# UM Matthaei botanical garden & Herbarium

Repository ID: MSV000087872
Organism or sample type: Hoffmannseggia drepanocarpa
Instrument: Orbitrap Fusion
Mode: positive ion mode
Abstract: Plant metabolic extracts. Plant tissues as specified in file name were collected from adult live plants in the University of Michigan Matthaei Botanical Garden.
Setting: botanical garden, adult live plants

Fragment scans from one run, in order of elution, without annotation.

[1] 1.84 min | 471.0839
313.051 100
339.030 79
357.041 36
295.040 27
471.083 19
265.030 18
309.022 16
133.061 12
336.861 11
247.018 11

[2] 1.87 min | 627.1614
433.082 100
415.072 94
313.039 35
401.056 33
383.044 22
299.024 16
317.036 14
275.025 14
325.039 11
239.002 10

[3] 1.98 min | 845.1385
519.075 100
501.064 31
473.069 15
153.018 15
349.053 9
345.021 3
746.364 2

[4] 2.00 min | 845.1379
519.075 100
501.064 29
473.069 15
349.053 11
153.018 9
500.993 2
367.065 2

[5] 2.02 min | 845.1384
519.075 100
501.064 24
473.069 13
349.053 11
153.018 9
356.058 3
367.062 3
746.314 3
345.020 2

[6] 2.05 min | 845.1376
519.075 100
501.063 24
473.069 12
349.053 12
153.019 6

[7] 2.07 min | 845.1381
519.074 100
501.063 27
349.053 11
473.067 10
153.018 6

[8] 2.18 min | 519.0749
519.075 100
501.065 61
473.066 25
299.062 16
336.785 12
336.824 6
153.018 5
367.058 5
82.913 4
336.910 4

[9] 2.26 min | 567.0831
375.019 100
357.009 93
338.998 55
218.977 32
393.030 31
278.997 18
236.988 17
313.019 14
295.008 14
331.030 12

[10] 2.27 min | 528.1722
182.081 100
165.055 51
136.076 32
153.018 11
147.044 3
132.102 2
123.044 2

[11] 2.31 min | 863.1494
519.075 100
367.063 55
501.063 32
473.067 10
336.814 7
349.054 6
336.778 5
756.212 4
115.986 4
301.091 4

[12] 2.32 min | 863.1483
519.075 100
367.063 54
501.064 27
473.068 11
349.055 4

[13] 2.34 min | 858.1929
153.018 100
305.029 74
345.081 17
497.091 12
479.082 8
336.820 4
746.317 4
336.787 3
309.061 3
323.039 3

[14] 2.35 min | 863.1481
519.074 100
367.064 47
501.063 24
473.072 10

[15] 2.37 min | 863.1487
519.075 100
367.063 50
501.064 26
473.068 12
518.995 5
379.297 3
349.055 2
605.771 2
406.761 2
536.952 2

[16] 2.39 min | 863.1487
519.075 100
367.063 50
501.063 25
473.069 15
349.053 5
773.222 4
531.885 3
519.668 3
62.991 2

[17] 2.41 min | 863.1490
519.075 100
367.063 51
501.063 25
473.068 10
612.329 5
619.088 5
747.721 5
206.194 4
165.058 4

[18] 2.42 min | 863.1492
519.074 100
367.063 48
501.065 22
473.072 13
841.650 6
516.905 6
518.997 6
393.855 5
481.334 5
223.763 5

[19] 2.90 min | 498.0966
153.018 100
154.022 44
306.032 17
305.029 10
171.029 4
310.063 3
328.074 2
139.039 2
480.085 2

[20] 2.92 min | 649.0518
153.018 100
437.019 60
391.014 44
346.988 24
318.993 21
421.029 18
288.982 16
300.982 16
347.033 14
305.029 13

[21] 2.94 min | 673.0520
153.018 100
370.988 48
346.044 30
433.025 26
457.026 25
397.001 21
388.999 20
461.021 20
522.997 19
154.021 18

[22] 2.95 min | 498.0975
153.018 100
154.022 41
306.032 15
305.029 7
171.029 4
310.065 3
455.049 3
456.056 2
480.087 2
328.073 2

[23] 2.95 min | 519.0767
153.018 100
519.075 54
385.044 33
356.058 29
501.064 25
171.029 19
403.055 19
473.069 11
127.039 8
154.022 5

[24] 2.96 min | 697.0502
370.988 100
352.977 58
153.018 40
384.968 22
333.019 20
388.997 20
522.997 17
504.985 10
366.957 10
697.045 10

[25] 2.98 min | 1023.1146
697.051 100
370.988 54
522.999 24
352.977 19
388.999 13
153.018 13
384.967 13
504.988 9
527.029 8
541.009 5

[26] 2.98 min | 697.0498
370.988 100
352.977 53
153.018 39
384.966 25
333.018 23
388.998 18
522.998 18
697.052 11
366.955 10
309.061 8

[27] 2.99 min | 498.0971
153.018 100
154.022 42
306.033 16
305.029 9
310.064 3
328.075 3

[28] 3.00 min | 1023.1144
697.052 100
370.988 57
522.999 23
352.977 19
388.998 12
384.967 12
153.018 9
504.987 9
527.030 8
541.008 7

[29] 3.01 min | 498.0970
153.018 100
154.022 43
306.033 18
305.029 9
310.063 3

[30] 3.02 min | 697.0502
370.988 100
352.977 60
153.018 40
388.998 28
384.965 26
523.000 21
333.018 15
366.958 12
504.991 10
697.052 9

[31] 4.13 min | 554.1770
554.177 100
70.066 63
112.087 26
250.118 15
384.155 11
208.097 2
123.044 1

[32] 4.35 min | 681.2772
319.129 100
301.118 45
337.139 18
204.066 5
313.118 4
206.081 3
140.071 3
259.107 3
345.145 2
303.134 2

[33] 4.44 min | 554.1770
554.177 100
70.066 42
112.087 18
250.120 9
384.156 6
304.054 3
153.018 2
303.052 2
337.682 2
457.221 2

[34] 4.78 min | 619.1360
259.075 100
489.144 47
531.155 46
277.086 38
303.067 22
443.140 18
321.075 18
153.018 16
336.841 14
230.050 9

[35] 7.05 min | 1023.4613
1023.460 100
336.921 13
336.884 10
336.957 10
746.233 8
746.107 8
557.693 8
833.349 7
491.388 7
462.478 7

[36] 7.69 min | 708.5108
551.329 100
607.391 88
495.266 88
663.453 58
439.204 11
438.344 3
57.071 2
295.062 2
81.071 2
296.064 2

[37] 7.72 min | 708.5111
551.328 100
495.266 93
607.391 89
663.453 66
439.203 14
295.061 6
296.063 5
438.345 4
59.050 3
437.340 2

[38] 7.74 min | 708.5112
551.329 100
495.266 87
607.391 84
663.453 67
439.204 9
438.344 4
59.050 3
296.065 3
437.344 2
295.062 2

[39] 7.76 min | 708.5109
551.328 100
495.266 96
607.391 88
663.453 63
439.204 13
57.070 2
438.344 2

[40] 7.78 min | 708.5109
551.329 100
607.391 95
495.266 91
663.453 58
439.202 9
438.348 3
57.071 2
295.060 2

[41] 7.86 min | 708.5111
551.329 100
607.391 89
495.266 88
663.453 60
439.203 11
438.345 4
437.345 2
607.493 2

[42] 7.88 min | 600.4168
121.101 100
145.101 84
119.086 80
107.086 79
95.086 79
255.174 77
81.070 77
157.101 75
121.065 74
221.154 73

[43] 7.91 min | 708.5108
551.328 100
607.391 87
495.266 87
663.453 56
439.204 12
438.344 2

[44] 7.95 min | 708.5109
551.329 100
495.266 95
607.391 92
663.453 62
439.204 13
438.344 2

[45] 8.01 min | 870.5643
870.563 100
592.266 30
591.260 14
531.239 12
519.239 11
520.246 7
548.278 6
533.254 5
593.276 5
838.539 3

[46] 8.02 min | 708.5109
551.329 100
495.266 91
607.391 87
663.454 62
439.203 10
438.344 3

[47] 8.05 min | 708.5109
551.328 100
495.266 90
607.391 83
663.454 58
439.203 13
438.344 3

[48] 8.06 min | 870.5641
870.563 100
592.266 28
591.260 13
531.239 11
519.238 10
520.247 7
593.275 6
533.255 6
548.278 5
459.217 3

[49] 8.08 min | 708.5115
551.329 100
495.266 91
607.391 87
663.453 64
439.204 13
89.060 4
57.071 3
438.346 3
133.086 3

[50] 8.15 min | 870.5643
870.563 100
592.266 28
591.260 13
531.239 9
519.239 9
520.247 7
593.275 6
533.254 6
548.278 5
838.538 3

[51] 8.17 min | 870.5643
870.563 100
592.266 29
591.260 14
519.239 11
531.239 11
520.247 8
533.255 6
593.275 5
548.278 5
459.218 3

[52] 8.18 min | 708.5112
551.329 100
495.266 98
607.391 91
663.454 64
439.204 11
438.344 4
57.071 3

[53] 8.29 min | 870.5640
870.563 100
592.266 29
591.260 14
531.239 11
519.239 10
520.247 7
533.255 6
548.278 6
593.275 5
459.218 3

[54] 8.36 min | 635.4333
177.088 100
223.130 85
207.099 41
253.141 37
193.120 32
179.104 31
163.073 23
239.125 18
209.115 10
131.107 6

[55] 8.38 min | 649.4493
177.088 100
223.130 99
253.141 59
207.099 57
193.120 40
269.172 8
299.181 7
369.224 7
59.050 5
131.107 5
